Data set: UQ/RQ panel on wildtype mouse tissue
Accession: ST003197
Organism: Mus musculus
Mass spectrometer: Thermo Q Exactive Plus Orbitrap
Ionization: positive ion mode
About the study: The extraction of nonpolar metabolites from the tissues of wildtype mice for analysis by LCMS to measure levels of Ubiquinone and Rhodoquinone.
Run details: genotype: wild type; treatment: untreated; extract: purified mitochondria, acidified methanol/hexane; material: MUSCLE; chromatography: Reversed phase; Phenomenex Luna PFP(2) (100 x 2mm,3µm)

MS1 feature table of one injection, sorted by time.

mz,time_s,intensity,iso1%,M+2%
814.555,680,1.3e4,-,-
778.551,681,1.3e4,-,-
774.539,682,1.4e4,-,-
816.712,682,1.3e4,-,-
814.543,683,1.4e4,-,-
811.590,683,1.3e4,-,-
783.573,684,1.2e4,-,-
774.553,685,1.2e4,79,-
718.561,685,1.2e4,-,-
838.543,686,1.5e4,44,-
816.704,686,1.4e4,-,-
838.553,686,1.4e4,-,-
716.539,686,1.3e4,-,-
746.579,687,2.2e4,-,-
778.554,688,1.2e4,-,-
